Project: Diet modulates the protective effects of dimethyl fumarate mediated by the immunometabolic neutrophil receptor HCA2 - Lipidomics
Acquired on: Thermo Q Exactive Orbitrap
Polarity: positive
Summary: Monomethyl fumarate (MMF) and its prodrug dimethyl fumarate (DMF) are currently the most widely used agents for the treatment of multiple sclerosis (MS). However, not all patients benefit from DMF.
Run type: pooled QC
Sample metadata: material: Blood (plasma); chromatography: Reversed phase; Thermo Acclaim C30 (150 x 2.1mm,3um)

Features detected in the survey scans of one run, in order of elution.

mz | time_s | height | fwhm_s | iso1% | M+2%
1980.8382 | 1337 | 6.6e6 | 10 | 138 | 99
936.8989 | 1337 | 5.1e6 | 13 | 63 | 22
1975.8872 | 1337 | 4.4e6 | 7 | 142 | 96
670.6518 | 1337 | 3.3e6 | 10 | 48 | -
1306.2454 | 1337 | 2.9e6 | 7 | - | -
675.6073 | 1337 | 2.5e6 | 12 | 52 | 12
1979.8241 | 1337 | 9.9e5 | 10 | - | -
1953.8121 | 1337 | 8.4e5 | 10 | 85 | -
1974.8771 | 1337 | 7.7e5 | 13 | - | -
906.8885 | 1337 | 6.9e5 | 10 | 64 | -
2006.8500 | 1337 | 6.3e5 | 13 | 154 | 104
1948.8634 | 1337 | 6.1e5 | 13 | - | -
911.8437 | 1337 | 5.6e5 | 10 | - | -
932.9053 | 1337 | 5.0e5 | 14 | 60 | -
1348.1935 | 1337 | 3.4e5 | 16 | 85 | 86
996.9356 | 1337 | 2.8e5 | 17 | 73 | -
958.9210 | 1337 | 2.6e5 | 14 | 87 | -
608.6075 | 1337 | 2.5e5 | 9 | - | -
716.6349 | 1337 | 2.2e5 | 9 | - | -
692.8376 | 1337 | 1.7e5 | 382 | - | -
1263.1941 | 1340 | 3.8e6 | 9 | 102 | 50
673.6529 | 1340 | 7.6e5 | 14 | 54 | -
888.8790 | 1340 | 5.3e5 | 11 | 63 | -
880.8740 | 1340 | 4.2e5 | 9 | 74 | -
885.8287 | 1340 | 4.1e5 | 11 | 52 | -
635.6369 | 1340 | 2.0e5 | 9 | - | -
938.8614 | 1340 | 1.8e5 | 13 | - | -
1092.9934 | 1340 | 1.7e5 | 11 | - | -
946.9220 | 1343 | 2.7e6 | 15 | 65 | 21
976.9313 | 1343 | 1.9e6 | 11 | 65 | 22
950.9159 | 1343 | 1.4e6 | 14 | 58 | 20
1002.9467 | 1343 | 1.1e6 | 14 | 69 | -
862.8630 | 1343 | 6.6e5 | 12 | 60 | 20
981.8871 | 1343 | 4.9e5 | 13 | 72 | -
1028.9626 | 1343 | 4.4e5 | 12 | 79 | -
867.8190 | 1343 | 3.6e5 | 12 | 62 | -
1007.9031 | 1343 | 3.1e5 | 13 | 67 | -
893.8343 | 1343 | 2.1e5 | 11 | 76 | -
1994.8551 | 1343 | 1.8e5 | 11 | 146 | 97
930.8982 | 1343 | 1.7e5 | 10 | - | -
647.6372 | 1345 | 2.3e6 | 10 | 48 | -
951.8771 | 1345 | 1.8e6 | 17 | 70 | 23
972.9373 | 1345 | 1.1e6 | 15 | 68 | 23
955.8705 | 1345 | 4.4e5 | 13 | 58 | 23
836.8477 | 1345 | 3.2e5 | 15 | 75 | -
1080.9990 | 1345 | 3.1e5 | 10 | - | -
1217.9533 | 1345 | 1.7e5 | 9 | 86 | -
920.9066 | 1346 | 3.8e6 | 12 | 66 | 22
925.8618 | 1346 | 3.5e6 | 9 | 65 | 21
977.8922 | 1346 | 6.5e5 | 15 | 74 | -
675.6681 | 1346 | 4.2e5 | 9 | 42 | -
903.8810 | 1346 | 3.4e5 | 9 | 64 | -
1212.9987 | 1346 | 3.4e5 | 9 | 105 | 45
841.8010 | 1346 | 2.2e5 | 12 | - | -
621.6218 | 1348 | 3.3e6 | 11 | 45 | -
899.8462 | 1348 | 2.4e6 | 9 | 59 | 20
894.8915 | 1348 | 2.1e6 | 9 | 63 | 22
1068.9968 | 1348 | 5.5e5 | 11 | 74 | -
316.1885 | 1348 | 4.3e5 | 880 | 20 | -
876.8766 | 1348 | 1.5e5 | 11 | - | -
1016.9653 | 1350 | 1.7e6 | 13 | 71 | 27
649.6524 | 1350 | 7.5e5 | 11 | 46 | -
1042.9812 | 1350 | 7.3e5 | 13 | 76 | -
1021.9206 | 1350 | 5.5e5 | 13 | 72 | 25
1073.9521 | 1350 | 1.8e5 | 13 | 77 | -
990.9498 | 1352 | 2.6e6 | 11 | 67 | 24
995.9050 | 1352 | 9.8e5 | 11 | 66 | 22
1095.0131 | 1352 | 8.1e5 | 9 | 79 | 30
1099.9687 | 1352 | 3.0e5 | 11 | 77 | -
1047.9356 | 1352 | 2.8e5 | 11 | 79 | -
965.9373 | 1354 | 8.8e5 | 11 | 32 | 8
969.8902 | 1354 | 4.9e5 | 11 | 65 | 21
896.7716 | 1354 | 1.8e5 | 45 | - | -
934.9239 | 1356 | 2.7e5 | 11 | 73 | -
939.8793 | 1356 | 2.6e5 | 11 | 60 | -
1331.2604 | 1357 | 1.2e6 | 9 | 106 | 54
1030.9816 | 1357 | 3.6e5 | 15 | 72 | -
1336.2144 | 1357 | 3.4e5 | 8 | 106 | 56
913.8639 | 1357 | 2.4e5 | 9 | 57 | 17
1083.0152 | 1357 | 2.2e5 | 12 | 90 | -
635.6388 | 1357 | 1.7e5 | 11 | 52 | -
1056.9974 | 1359 | 3.1e5 | 12 | 69 | -
1121.0291 | 1359 | 1.6e5 | 12 | 73 | -
908.9085 | 1359 | 1.6e5 | 9 | 75 | 35
1004.9655 | 1360 | 4.7e5 | 12 | 67 | 28
979.9098 | 1360 | 3.9e5 | 16 | - | -
1009.9211 | 1360 | 1.7e5 | 12 | 68 | 25
974.9553 | 1362 | 5.3e5 | 16 | 71 | 24
1109.0296 | 1362 | 3.1e5 | 10 | 78 | -
979.9543 | 1362 | 2.3e5 | 17 | 31 | 16
1000.9707 | 1363 | 1.6e5 | 15 | 77 | 28
948.9391 | 1365 | 1.0e6 | 10 | 68 | 23
953.8942 | 1365 | 9.2e5 | 10 | 66 | 23
675.6697 | 1365 | 4.6e5 | 10 | 51 | -
1147.0448 | 1365 | 1.6e5 | 10 | 79 | -
1044.9975 | 1367 | 1.1e6 | 11 | 71 | 28
1097.0290 | 1367 | 9.6e5 | 9 | 73 | 32
1071.0132 | 1367 | 9.3e5 | 11 | 76 | 31
649.6541 | 1367 | 8.5e5 | 9 | 48 | 11
927.8777 | 1367 | 8.2e5 | 8 | 73 | 21
922.9229 | 1367 | 7.5e5 | 8 | 67 | 21
1049.9529 | 1367 | 4.0e5 | 11 | 73 | 29
1101.9843 | 1367 | 3.6e5 | 9 | 75 | 31
980.9134 | 1367 | 2.8e5 | 15 | - | -
1018.9819 | 1369 | 1.0e6 | 11 | 73 | 25
1023.9367 | 1369 | 4.1e5 | 11 | 68 | 24
1075.9680 | 1369 | 3.3e5 | 11 | 75 | 29
677.6868 | 1369 | 1.8e5 | 8 | 50 | -
1123.0448 | 1371 | 7.3e5 | 10 | 77 | 33
1127.9999 | 1371 | 3.0e5 | 10 | 85 | -
992.9656 | 1372 | 4.5e5 | 11 | 69 | 25
997.9209 | 1372 | 1.9e5 | 11 | 69 | 23
1111.0449 | 1376 | 3.3e5 | 9 | 77 | 34
1059.0130 | 1376 | 2.6e5 | 12 | 79 | -
1085.0289 | 1377 | 3.1e5 | 12 | 87 | -
1032.9977 | 1378 | 2.0e5 | 12 | 74 | -
1077.9841 | 1384 | 3.9e5 | 12 | 79 | 26
981.9245 | 1384 | 3.1e5 | 9 | 62 | 22
976.9697 | 1384 | 2.6e5 | 10 | 77 | 32
1099.0442 | 1386 | 8.9e5 | 12 | 79 | 36
1073.0286 | 1386 | 8.9e5 | 10 | 81 | 30
1125.0596 | 1386 | 8.8e5 | 9 | 83 | 34
1130.0147 | 1386 | 4.2e5 | 9 | 74 | 30
1103.9992 | 1386 | 4.0e5 | 12 | 77 | 31
1047.0122 | 1387 | 5.1e5 | 12 | 71 | 27
955.9074 | 1387 | 2.7e5 | 9 | 61 | 27
950.9542 | 1387 | 2.1e5 | 9 | 72 | 24
677.6864 | 1387 | 2.0e5 | 9 | 44 | -
1051.9676 | 1387 | 2.0e5 | 12 | 77 | 27
1151.0740 | 1389 | 1.8e5 | 11 | 75 | -
1020.9961 | 1392 | 4.2e5 | 10 | 69 | 28
1025.9510 | 1392 | 1.8e5 | 10 | 64 | 29
1087.0434 | 1393 | 2.2e5 | 10 | 87 | 34
1113.0593 | 1395 | 1.9e5 | 13 | 81 | 42
1127.0750 | 1402 | 5.7e5 | 12 | 78 | 33
1132.0298 | 1402 | 2.7e5 | 13 | 84 | 33
1101.0594 | 1403 | 6.5e5 | 10 | 78 | 32
1106.0147 | 1405 | 3.1e5 | 10 | 74 | 29
1153.0906 | 1405 | 2.2e5 | 11 | 82 | 39
1075.0436 | 1407 | 2.3e5 | 13 | 81 | 28
1155.1061 | 1424 | 1.6e5 | 13 | 89 | 34
1129.0902 | 1426 | 2.0e5 | 10 | 85 | 37
671.5762 | 1481 | 2.4e5 | 19 | 45 | -
1501.4220 | 1521 | 2.2e5 | 11 | 119 | 67
1529.4524 | 1553 | 1.8e5 | 11 | 113 | 65
695.5749 | 1727 | 2.2e5 | 5 | 59 | -
876.8020 | 1727 | 2.2e5 | 5 | 63 | -
874.7871 | 1727 | 2.2e5 | 5 | 56 | -
369.3517 | 1727 | 1.6e5 | 5 | - | -
695.5742 | 1866 | 4.5e5 | 5 | - | -
876.8009 | 1866 | 2.7e5 | 5 | 56 | -
874.7862 | 1866 | 2.0e5 | 5 | - | -
881.7583 | 1866 | 1.6e5 | 5 | 57 | -
593.5306 | 2075 | 1.8e5 | 719 | - | -
549.5432 | 2085 | 2.2e5 | 878 | - | -
509.9203 | 2107 | 2.1e5 | 249 | 21 | -
495.9044 | 2107 | 1.7e5 | 157 | - | -
548.5585 | 2140 | 1.6e5 | 390 | 41 | -
552.5535 | 2163 | 5.5e5 | 419 | - | -
605.6056 | 2163 | 1.6e5 | 874 | - | -
464.4645 | 2180 | 6.0e5 | 404 | 35 | -
492.4959 | 2180 | 5.4e5 | 423 | 38 | -
524.5223 | 2180 | 4.6e5 | 439 | - | -
608.6160 | 2180 | 3.2e5 | 404 | - | -
636.6475 | 2180 | 2.4e5 | 406 | - | -
580.5847 | 2182 | 3.9e5 | 380 | 43 | -
520.5273 | 2182 | 2.8e5 | 400 | - | -
664.6787 | 2182 | 1.9e5 | 374 | 57 | -
553.5565 | 2190 | 2.3e5 | 419 | - | -
525.5252 | 2190 | 1.9e5 | 421 | - | -
988.8274 | 2202 | 7.5e5 | 10 | 18 | -
920.8400 | 2202 | 7.3e5 | 10 | 20 | -
716.8777 | 2202 | 7.2e5 | 10 | 11 | -
648.8903 | 2202 | 6.9e5 | 10 | 12 | -
770.8493 | 2202 | 6.0e5 | 10 | 15 | -
256.2990 | 2202 | 5.5e5 | 10 | 18 | -
974.8114 | 2202 | 5.0e5 | 10 | 18 | -
934.8565 | 2202 | 4.0e5 | 10 | 15 | -
730.8935 | 2202 | 2.9e5 | 12 | - | -
798.8809 | 2202 | 2.8e5 | 10 | - | -
510.5064 | 2202 | 1.9e5 | 280 | - | -
852.8524 | 2206 | 7.8e5 | 10 | 12 | -
634.8747 | 2206 | 7.5e5 | 10 | 9 | -
566.8873 | 2206 | 7.4e5 | 10 | 7 | -
430.9126 | 2206 | 6.9e5 | 10 | - | -
702.8621 | 2206 | 6.8e5 | 10 | 13 | -
580.9029 | 2206 | 6.4e5 | 10 | 10 | -
784.8648 | 2206 | 6.4e5 | 10 | 12 | -
498.8999 | 2206 | 6.4e5 | 10 | 9 | -
838.8365 | 2206 | 6.3e5 | 10 | 12 | -
1056.8148 | 2206 | 6.1e5 | 10 | 23 | -
444.9282 | 2206 | 6.1e5 | 10 | - | -
906.8239 | 2206 | 6.0e5 | 10 | 21 | -
1124.8021 | 2206 | 5.8e5 | 9 | 19 | 7
512.9155 | 2206 | 5.6e5 | 10 | 9 | -
866.8685 | 2206 | 4.4e5 | 10 | 16 | -
1192.7895 | 2206 | 4.3e5 | 9 | 30 | -
1042.7988 | 2206 | 4.1e5 | 10 | 25 | -
1110.7858 | 2206 | 3.7e5 | 9 | 27 | -
1002.8437 | 2206 | 3.7e5 | 10 | - | -
1070.8321 | 2206 | 3.6e5 | 10 | 24 | -
1178.7731 | 2206 | 3.2e5 | 9 | 24 | -
1138.8185 | 2206 | 2.9e5 | 10 | - | -
594.9187 | 2206 | 2.7e5 | 12 | - | -
1260.7769 | 2206 | 2.5e5 | 9 | 37 | -
1328.7636 | 2206 | 2.5e5 | 9 | - | -
662.9059 | 2206 | 2.3e5 | 10 | - | -
526.9310 | 2206 | 2.2e5 | 10 | - | -
1206.8074 | 2206 | 2.2e5 | 10 | 30 | -
954.8337 | 2206 | 1.9e5 | 9 | - | -
458.9445 | 2206 | 1.9e5 | 49 | - | -
1396.7537 | 2206 | 1.9e5 | 9 | - | -
1274.7953 | 2206 | 1.8e5 | 9 | 48 | -
1246.7597 | 2206 | 1.6e5 | 9 | - | -
1022.8204 | 2206 | 1.6e5 | 8 | - | -
411.0930 | 2208 | 2.2e5 | 11 | - | -
